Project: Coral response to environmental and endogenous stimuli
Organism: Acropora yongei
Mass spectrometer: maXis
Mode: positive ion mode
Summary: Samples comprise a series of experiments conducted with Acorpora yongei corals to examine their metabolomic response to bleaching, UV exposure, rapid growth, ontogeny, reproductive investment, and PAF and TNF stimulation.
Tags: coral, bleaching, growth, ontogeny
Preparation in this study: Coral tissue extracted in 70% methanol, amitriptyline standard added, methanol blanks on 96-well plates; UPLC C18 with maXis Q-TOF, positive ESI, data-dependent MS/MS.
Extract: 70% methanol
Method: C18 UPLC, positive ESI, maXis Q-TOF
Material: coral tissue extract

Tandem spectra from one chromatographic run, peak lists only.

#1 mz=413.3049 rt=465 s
ProductMz  Rel. Int.
---------------------
142.9559   7579
229.0077   9091
276.8878   7424
286.1168   6211
296.2673   2576
303.2342   7579
313.2009   9091
331.2340   6665
338.9865   6970
353.2592   9546
370.2692   10000
395.1640   9396

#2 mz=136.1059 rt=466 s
ProductMz  Rel. Int.
---------------------
91.0399    1707
104.0445   1377
105.0579   1437
106.0657   3562
109.0899   1467
118.0669   4370
119.0748   2006
120.0801   10000
121.0890   7847
122.0892   4163
132.0780   1407
134.0964   3113

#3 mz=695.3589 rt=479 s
ProductMz  Rel. Int.
---------------------
138.0544   7539
158.9644   7996
176.0066   8152
201.9491   9382
216.9238   7228
226.9469   9227
227.9524   7690
285.9257   8769
288.9244   7383
289.9274   9538
353.9151   7845
396.1984   8307
407.3156   7690
408.2721   7690
484.2179   7845
513.8821   9689
582.9028   10000
644.7590   7996

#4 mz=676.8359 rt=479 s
ProductMz  Rel. Int.
---------------------
135.0012   3076
158.9568   4785
159.1150   3931
200.9506   10000
226.9543   7520
227.9524   3931
260.9476   3589
305.1476   4102
336.9309   4956
363.9025   2991
390.2668   4529
391.2346   5215
398.1895   3674
401.8475   4785
407.2835   3589
472.9072   2905
667.7462   3333
671.7739   3760

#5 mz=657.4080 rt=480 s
ProductMz  Rel. Int.
---------------------
167.0768   1656
226.9598   2070
267.1226   10000
268.1270   1592
293.1345   1592
323.1850   9043
324.1872   4841
330.9154   2229
349.2348   1815
415.1760   6211
416.1813   2676
433.1904   4141
471.2379   6274
473.2553   1528
489.2332   3821
490.2573   1752
527.3002   2484
528.3013   2803

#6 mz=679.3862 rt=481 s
ProductMz  Rel. Int.
---------------------
104.1073   6849
158.9669   5326
184.0701   5433
200.9546   10000
202.9453   6849
226.9433   6302
268.9350   5326
336.9174   9890
339.0342   5433
343.9254   5653
392.8965   5543
404.9242   5653
411.0584   5000
423.2361   5216
478.2050   5759
523.8038   5000
561.4324   4784
565.1261   6412

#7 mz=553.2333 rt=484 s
ProductMz  Rel. Int.
---------------------
146.0977   10000
158.9744   8857
184.9628   3114
200.9605   8525
220.9370   6395
226.9469   4919
262.9282   6722
291.1521   5574
302.9232   5740
330.9090   5740
333.9570   5085
345.9445   6561
419.1814   9839
429.0382   4919
540.8447   7215
551.3459   5413
551.6263   5740

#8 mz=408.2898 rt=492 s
ProductMz  Rel. Int.
---------------------
108.0383   2067
121.0976   1344
122.0590   1421
135.0044   1705
136.0726   3953
150.0881   2196
151.0901   1576
151.1073   1602
164.1032   2712
178.1178   2532
178.1412   1447
192.1375   1550
206.1549   1473
221.1856   1344
250.1761   10000
251.1819   2480
292.8968   1344
307.2197   1602

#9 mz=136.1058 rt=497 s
ProductMz  Rel. Int.
---------------------
91.0532    1093
93.0715    674
105.0558   930
106.0652   3464
107.0684   2395
117.0583   930
119.8611   1163
120.0807   3953
121.0879   10000
121.1101   1349
121.9444   442
122.0926   1372
122.9353   1024
123.1318   651
125.8452   558
134.0973   3000

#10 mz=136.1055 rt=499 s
ProductMz  Rel. Int.
---------------------
94.1207    1398
104.0491   1711
105.8711   602
106.0665   2939
106.1026   554
118.0616   1591
120.0796   4434
120.1043   1735
121.0878   10000
134.0916   1880

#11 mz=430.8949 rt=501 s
ProductMz  Rel. Int.
---------------------
140.9857   1821
158.9647   10000
159.9696   1450
223.0304   1266
225.9825   1729
226.9513   4136
227.9494   1975
243.9599   1389
283.2633   1482
313.3087   1357
318.1697   1852
319.1807   1605
337.2675   1605
361.3103   1482
369.3708   1759
375.3193   1636
428.7290   1512
429.3279   1357

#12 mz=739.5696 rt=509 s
ProductMz  Rel. Int.
---------------------
137.0599   901
158.9642   1055
178.1090   833
184.0742   1105
226.9523   1088
243.9459   952
265.9638   919
294.9401   884
298.2785   1021
319.2579   936
336.9199   901
381.2967   10000
382.3011   4932
398.8975   1174
444.2787   919
459.3762   833
624.3795   833
642.8442   867

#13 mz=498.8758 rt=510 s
ProductMz  Rel. Int.
---------------------
158.9640   10000
226.9552   2861
228.0609   535
236.1377   1321
245.8975   1761
248.3127   1257
267.1115   1226
281.1241   1604
294.9352   2013
295.1460   1949
307.2619   1100
323.2252   1383
340.2679   944
341.2194   660
389.3007   1163
465.2097   2075
497.2858   1353

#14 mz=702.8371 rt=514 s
ProductMz  Rel. Int.
---------------------
106.9509   1265
158.9639   1456
160.9673   978
184.0671   1527
200.9426   1265
226.9506   10000
251.1323   1146
295.1204   1122
345.0922   1217
362.9231   2363
363.9199   1002
368.8836   1002
399.2010   1098
436.8835   1360
465.2887   1002
549.3871   1337
577.3589   1098
659.3104   1026

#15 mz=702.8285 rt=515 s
ProductMz  Rel. Int.
---------------------
90.9756    1329
184.1327   1302
226.9523   7866
228.9481   1246
235.1293   1552
263.0802   1412
292.9103   1274
362.9277   10000
391.2700   1469
392.3100   1718
395.0385   1440
430.9209   1246
459.3214   2023
521.9485   1440
624.2014   1274
659.4512   1412
699.4697   1855
699.9997   1246

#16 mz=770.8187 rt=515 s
ProductMz  Rel. Int.
---------------------
158.9644   1428
184.0706   1342
226.9503   10000
227.9614   1487
294.9370   2915
348.1950   1458
361.8704   1575
362.9258   3557
363.9290   1837
389.2767   1895
410.4707   1312
430.9135   1487
495.2857   1342
518.8749   1312
582.4464   1342
589.2383   1691
624.9723   1516
750.8077   1691

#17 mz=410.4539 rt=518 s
ProductMz  Rel. Int.
---------------------
109.0978   6668
111.0815   7882
123.0807   2878
149.0585   7579
150.1246   7122
162.9325   6063
186.2171   7122
200.9481   9546
231.1746   10000
240.2767   6365
242.2830   5303
323.1802   7579
364.3411   5000

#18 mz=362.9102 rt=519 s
ProductMz  Rel. Int.
---------------------
90.9754    1478
149.0255   3188
150.1273   522
158.9633   10000
159.9690   1072
161.1593   870
176.9736   870
177.9758   1392
189.1400   1044
226.9498   1768
232.0502   1797
265.2107   870
291.1068   898
327.2361   1478
361.1614   1014
361.2332   1014

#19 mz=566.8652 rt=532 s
ProductMz  Rel. Int.
---------------------
123.1153   1082
158.9643   3005
216.9263   1058
226.9529   10000
227.9553   1394
228.9479   1058
264.1302   1562
294.9407   1130
320.1798   986
449.3735   1226
482.3669   1875
504.3592   1226
505.4397   1226
532.8617   1298
536.3641   1058
540.2150   1346
564.3800   1298
565.2929   1058

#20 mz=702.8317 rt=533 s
ProductMz  Rel. Int.
---------------------
158.9616   1025
226.9505   10000
226.9796   1116
251.1236   1093
271.0937   1526
289.1549   1594
294.9351   1981
310.9263   1389
339.2838   1161
361.2114   1185
362.9262   1436
377.0635   1641
381.3148   1321
430.9069   1025
431.9196   1139
479.3421   1276
495.8298   1093
606.4680   1299

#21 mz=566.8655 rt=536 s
ProductMz  Rel. Int.
---------------------
158.9662   2932
226.9504   10000
227.9469   1821
236.1671   1666
239.1585   1389
249.1419   1759
298.9277   1450
303.1680   1852
325.2016   1327
362.9283   1852
367.8944   1698
394.2068   1636
433.2349   1357
476.9040   1975
480.3349   1357
485.2412   1729
523.3113   1482
531.2309   1357

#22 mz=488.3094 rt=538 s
ProductMz  Rel. Int.
---------------------
117.0929   5661
158.9742   5131
200.9537   10000
216.9270   8026
217.1167   8555
226.9484   6977
276.9346   5131
287.0639   5661
307.2611   5265
349.9348   5527
359.2511   8684
397.2325   4607
411.8826   3817
423.2736   3817
485.3302   6977
485.7512   2500
486.5016   6185

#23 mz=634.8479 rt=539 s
ProductMz  Rel. Int.
---------------------
158.8836   1666
158.9633   1698
164.9203   1792
197.0770   1666
224.0832   1918
226.9509   10000
227.9578   1636
294.9322   1572
335.2557   1478
347.0475   1572
362.9150   3240
391.1626   1415
465.2250   1447
503.1369   1761
595.5190   1792
631.5501   1415
632.3833   1604
633.1516   5410

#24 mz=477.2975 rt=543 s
ProductMz  Rel. Int.
---------------------
137.1296   2807
153.0518   6372
154.0592   4269
158.9689   3157
161.0913   3742
171.0663   3215
179.0867   3099
200.1397   3392
202.9311   3040
219.2151   3276
253.0648   3040
309.1228   3509
365.1909   2689
366.1902   5204
419.3594   2807
429.3543   2924
439.2084   2982
475.3248   10000

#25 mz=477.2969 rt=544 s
ProductMz  Rel. Int.
---------------------
125.0587   1808
137.0555   1412
153.0549   3447
154.0598   1243
171.0642   1440
179.9548   1582
193.0419   1610
196.9912   1440
305.1653   2769
337.2824   1526
340.7011   1412
363.2539   1610
365.1881   10000
366.1939   1610
475.2596   1497
475.3185   5874
475.4048   1440
475.5079   1243

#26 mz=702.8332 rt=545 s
ProductMz  Rel. Int.
---------------------
128.9544   1794
158.9658   1663
200.1123   1345
200.9493   1214
226.9520   10000
294.9381   2771
362.9312   3904
363.9301   1504
366.8929   1610
377.2615   1293
388.8452   1425
430.9119   2137
439.4979   1267
443.3112   1531
528.3430   1293
618.3237   1504
658.8284   1267
700.4758   1451

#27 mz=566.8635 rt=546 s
ProductMz  Rel. Int.
---------------------
121.1002   1519
158.9641   9160
165.0872   969
181.0485   1178
199.0581   1283
226.9527   10000
227.9498   1099
228.9484   1204
281.1609   1230
294.9375   1414
295.1495   1152
477.7763   1021
483.4044   1335
504.3362   1178
505.3334   1335
563.4172   995
564.3927   1624
564.6508   1047

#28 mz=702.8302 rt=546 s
ProductMz  Rel. Int.
---------------------
158.9682   2173
195.0381   865
208.9523   1135
226.9504   10000
227.9558   1192
305.1585   865
325.6558   1038
329.2426   865
345.1682   1058
362.9319   1846
363.9360   942
393.3116   1096
430.9146   2366
431.9251   981
438.4916   1750
439.5361   1038
556.8701   865
685.6962   1212

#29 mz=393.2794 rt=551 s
ProductMz  Rel. Int.
---------------------
121.0279   905
149.0224   10000
149.0522   928
150.0273   995
167.0322   1063
168.0383   1381
191.0013   837
224.1049   928
249.1068   1357
277.1142   2081
281.1761   2556
282.2062   1018
311.1358   928
314.3880   634
323.2538   611
324.3354   995
336.1870   1583
374.7802   1041

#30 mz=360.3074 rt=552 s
ProductMz  Rel. Int.
---------------------
128.9771   10000
158.9636   7998
226.9435   8911
232.0605   9272
295.1015   4910
295.1289   3635
305.2141   9639
358.2003   4910
358.2682   2910

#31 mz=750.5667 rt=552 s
ProductMz  Rel. Int.
---------------------
158.9671   1164
174.9339   833
184.0724   804
185.0686   776
226.9544   1925
301.1424   704
310.9323   848
328.8960   704
393.2946   1954
413.2677   10000
413.3244   862
414.1405   876
414.2678   3491
415.2733   1221
454.3041   963
545.1118   819
612.7150   690
642.8207   747

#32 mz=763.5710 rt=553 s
ProductMz  Rel. Int.
---------------------
184.0744   311
226.9515   455
290.1414   206
295.1221   210
336.9233   241
391.2803   1091
392.2861   770
393.2982   10000
394.3037   2820
395.3019   682
413.2787   213
421.9020   311
422.8788   227
429.2408   255
432.2974   220
472.9122   210
477.2935   231
560.4120   217

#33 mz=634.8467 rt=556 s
ProductMz  Rel. Int.
---------------------
158.9625   1993
200.9520   787
223.8664   839
226.9514   10000
227.9509   839
242.9290   997
254.9705   1469
291.8963   892
294.9350   2185
298.9186   787
358.2339   1066
362.9284   1643
393.3198   1154
420.3190   734
441.2433   804
479.3081   787
497.4007   787
541.3724   892

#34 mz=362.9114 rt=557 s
ProductMz  Rel. Int.
---------------------
84.8873    1776
90.9795    2829
158.9644   10000
159.0074   1250
189.0235   2631
189.0809   2303
226.9564   2565
230.0571   4145
231.0553   2762
240.0533   3617
303.2218   2696
321.2427   2960

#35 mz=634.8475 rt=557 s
ProductMz  Rel. Int.
---------------------
90.9757    945
158.9095   812
158.9649   3560
184.0818   768
216.0337   739
226.9512   10000
227.9538   635
228.9606   753
264.1277   739
266.1725   679
267.1995   605
292.1519   605
335.1626   694
362.9254   1226
364.8947   753
428.3756   724
435.2696   620
633.1998   1182

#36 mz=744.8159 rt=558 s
ProductMz  Rel. Int.
---------------------
158.9675   1724
184.0717   4827
200.9520   8809
226.9513   3071
265.9615   3103
336.9265   10000
404.9082   6772
409.2507   1536
446.9059   1567
472.9013   2383
473.9474   1567
498.8763   1724
514.8807   2477
540.8976   3574
671.4606   1693
677.3266   1630
685.4850   2225
701.7676   1787

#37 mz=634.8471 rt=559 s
ProductMz  Rel. Int.
---------------------
107.9680   750
140.9545   629
153.0947   750
158.9627   2008
160.9573   844
192.9221   683
216.9239   750
226.9501   10000
226.9910   884
227.9571   1259
228.9610   656
274.1442   790
310.1744   643
311.1834   750
362.9245   1178
393.3103   589
451.2302   709
498.9045   870

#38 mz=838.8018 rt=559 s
ProductMz  Rel. Int.
---------------------
216.9138   1682
220.1352   1591
226.9486   6299
265.9548   1865
294.9325   1835
362.9215   10000
363.9352   3730
417.9135   1865
419.9339   1713
425.0062   2172
430.9110   5962
473.2733   1682
498.9021   1774
566.8922   2935
572.3926   1530
574.4268   1621
634.8729   1804
761.8716   2018

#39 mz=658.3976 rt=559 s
ProductMz  Rel. Int.
---------------------
146.9861   7335
205.0798   6669
205.1226   6935
219.1442   6402
226.9580   9334
262.8791   7202
289.1568   7068
293.1486   5600
319.2677   5600
375.1367   5866
389.2987   10000
393.2937   7335
430.9142   7868
457.3299   5600
494.2744   6136
598.4073   6669
600.4212   6269
617.8260   6802

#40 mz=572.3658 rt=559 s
ProductMz  Rel. Int.
---------------------
126.0237   1656
158.9594   3465
174.1600   1837
202.1322   1688
232.0927   2109
243.9403   1747
248.1246   10000
266.1387   3916
288.1208   2410
289.1508   1928
361.2748   1868
400.2438   3103
401.2716   1626
460.2635   5361
461.2667   2079
462.2644   1656
512.3682   4758
513.3637   1747

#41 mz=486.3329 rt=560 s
ProductMz  Rel. Int.
---------------------
129.9892   3874
145.9653   4224
158.9643   3802
200.9519   4083
212.9117   3238
216.9116   3662
226.9468   3310
262.0951   4295
263.1123   3521
269.2032   4083
329.8597   4295
340.1535   3238
352.2283   3943
374.2286   7747
374.2690   3169
375.2333   10000
401.3088   3381
429.3719   4719

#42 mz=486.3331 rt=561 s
ProductMz  Rel. Int.
---------------------
90.9754    1127
123.0414   1201
129.9845   1152
150.1228   1324
200.9532   2500
214.0543   1496
216.9231   1054
235.1229   1127
250.2004   1373
262.1034   1398
263.0992   1250
264.1073   1201
325.3029   1176
369.1944   1127
374.2307   10000
375.2310   4389
377.4424   956
469.1962   1078

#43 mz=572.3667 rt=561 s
ProductMz  Rel. Int.
---------------------
158.9644   3530
202.0789   2981
202.1201   2040
203.1356   2235
204.1296   2314
220.1316   2040
235.8956   2078
242.9287   2432
247.1030   2118
248.1310   4275
266.1389   10000
295.9286   2470
317.1668   2235
330.9701   2549
361.3098   2118
400.2529   4627
460.2687   5725
512.3665   6077

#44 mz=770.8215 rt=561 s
ProductMz  Rel. Int.
---------------------
150.1228   1304
184.0677   1304
226.9511   8008
227.9589   1304
294.9321   2986
362.9209   10000
362.9990   1279
363.9323   2109
389.3036   1256
413.2570   1730
419.1930   1327
430.9045   2440
431.3491   1256
431.9280   1375
486.3523   2133
498.9324   1351
636.8938   1707
648.8173   1351

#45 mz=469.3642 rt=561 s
ProductMz  Rel. Int.
---------------------
129.9890   5047
158.9692   3430
200.1457   3810
200.9484   10000
218.8679   3524
226.9586   3144
228.9598   4953
232.0599   3144
233.9190   3716
236.9237   4763
251.0763   4763
337.1574   4192
364.8707   3144
400.2965   2858
449.2466   3144
467.5293   3238
467.5594   4192

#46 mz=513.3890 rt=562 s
ProductMz  Rel. Int.
---------------------
158.9596   8451
174.9492   4366
197.0801   5493
201.8668   7746
218.9091   5211
219.0976   6901
226.9474   6338
248.1208   8028
307.9801   6901
310.9244   10000
311.1385   5352
375.9282   6197
405.3453   6197
412.2017   8028
445.3238   4507
510.5393   5493
511.3108   7606
511.5516   8310

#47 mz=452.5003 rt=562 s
ProductMz  Rel. Int.
---------------------
193.0775   4460
197.9696   5846
200.9554   7999
214.2465   5998
216.9231   10000
226.9526   8153
229.2671   5229
231.0515   7381
238.0186   8616
242.2797   8616
256.2874   8153
348.7592   4614
385.1758   5229
393.2126   8462
407.2468   6306
419.2704   4614
450.2046   8153
450.7411   5998

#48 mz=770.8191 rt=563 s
ProductMz  Rel. Int.
---------------------
158.9664   1134
209.0722   1134
226.9496   10000
267.9730   1293
294.9411   1088
362.9270   6123
388.2356   1134
391.9265   1224
393.2791   1247
430.8360   1021
430.9112   2788
485.1715   1247
498.8892   1565
523.3573   1043
566.8959   1134
570.4181   1066
657.1514   1247
671.4417   1111

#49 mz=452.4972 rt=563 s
ProductMz  Rel. Int.
---------------------
120.0093   6881
205.0800   5195
220.1088   7919
226.9522   4935
242.2742   4546
243.2789   4805
256.2933   10000
270.3107   7400
301.1376   6103
315.1775   5324
319.2147   2207
385.1765   7919
448.1118   4024

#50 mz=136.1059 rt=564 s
ProductMz  Rel. Int.
---------------------
91.0648    398
93.0602    570
94.0642    597
95.0889    407
103.0544   471
105.0559   453
106.0646   3193
107.0741   588
108.0760   525
115.0540   453
117.0669   498
118.0642   317
120.0801   7192
121.0881   10000
122.0568   362
122.0914   769
132.0806   498
134.0951   1702

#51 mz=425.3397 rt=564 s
ProductMz  Rel. Int.
---------------------
142.9397   5491
153.0486   6196
165.0538   6474
185.8896   10000
205.1890   2533
260.1318   4364
281.1738   6474
292.1684   5491
383.2104   5208

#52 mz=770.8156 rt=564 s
ProductMz  Rel. Int.
---------------------
90.9775    1666
158.9621   1638
226.9517   10000
227.9495   1666
228.9579   1384
294.9453   1780
310.9179   1440
336.9315   1864
362.9275   6157
363.9312   2769
393.2844   1412
401.9434   1440
413.2596   1497
430.9146   6382
431.9205   1836
498.8875   1469
504.8721   1666
667.8391   1610

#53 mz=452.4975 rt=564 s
ProductMz  Rel. Int.
---------------------
123.0571   5052
150.0621   5465
158.9687   10000
208.1014   4639
226.9470   7011
228.2681   6598
256.2974   5569
273.0671   5156
279.1552   4948
301.1403   4847
319.0558   4435
330.8729   4948
385.1882   4639
391.2308   5569
397.1300   5361
413.2779   4227
450.2265   4022
450.3532   4227

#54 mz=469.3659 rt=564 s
ProductMz  Rel. Int.
---------------------
90.9737    6667
129.9915   8573
135.1192   6348
142.0583   8093
158.9644   6667
184.0680   9204
197.0833   5713
200.9492   10000
249.1694   4760
264.9267   4444
276.1176   5398
326.1044   9520
375.2925   7462
421.2744   9362
466.5323   9520
467.2720   7462
467.3021   4444
467.3494   4444

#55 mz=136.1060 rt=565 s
ProductMz  Rel. Int.
---------------------
91.0534    1005
93.0679    409
103.0523   512
104.0507   586
106.0667   2595
107.0689   977
118.0641   512
119.0672   465
120.0801   4780
120.1055   335
121.0883   10000
122.0885   1097
122.1073   660
122.1425   270
132.0827   484
133.0865   307
134.0973   2725

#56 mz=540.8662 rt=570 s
ProductMz  Rel. Int.
---------------------
129.9908   1698
184.0730   1604
196.1340   1887
200.9505   10000
202.9539   1353
226.9512   1226
252.8863   1415
256.1789   1761
282.3123   2075
330.2100   1572
336.9233   1855
363.2566   1195
396.3600   1353
519.3454   1257
538.4246   1604
538.5872   1541
538.6288   1824
538.8090   1761

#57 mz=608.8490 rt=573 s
ProductMz  Rel. Int.
---------------------
125.1467   1114
158.9606   1954
200.9498   10000
201.9523   1182
226.9518   2705
265.9474   1046
268.9336   1046
299.1123   1091
303.1911   1046
304.9019   1114
319.0176   1227
323.1667   1340
336.9226   4045
378.9064   1023
394.2961   1091
410.3264   1068
450.8903   1159
546.4039   1114

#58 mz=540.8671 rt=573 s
ProductMz  Rel. Int.
---------------------
90.9711    1543
158.9604   1702
184.8828   1144
200.9517   10000
201.9532   1383
203.8838   1755
226.9539   2581
238.9422   1649
264.2674   1091
310.9329   1516
418.2007   1489
483.4174   1676
509.7045   1250
522.2627   1197
537.6100   1091
538.3532   1144
538.4071   1064
538.5933   1064

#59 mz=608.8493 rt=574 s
ProductMz  Rel. Int.
---------------------
174.9464   1362
200.9529   10000
200.9853   1927
226.9518   4114
265.9602   1439
268.9386   2339
270.3108   1388
280.8894   1516
336.9264   9487
338.9572   2057
404.9147   3779
405.9096   1594
447.9006   1851
472.9141   1851
473.8917   1543
540.8662   1620
576.8674   2159
577.3599   1953

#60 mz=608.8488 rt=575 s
ProductMz  Rel. Int.
---------------------
129.9843   1113
185.0813   1211
200.9516   10000
201.9539   1133
202.9548   1113
226.9467   1562
265.9626   1270
268.9342   1133
270.9885   957
291.2328   938
321.8514   1250
322.1577   1621
336.9229   3730
404.9281   1094
446.9062   1172
526.2936   1055
571.4216   898
606.4232   1758
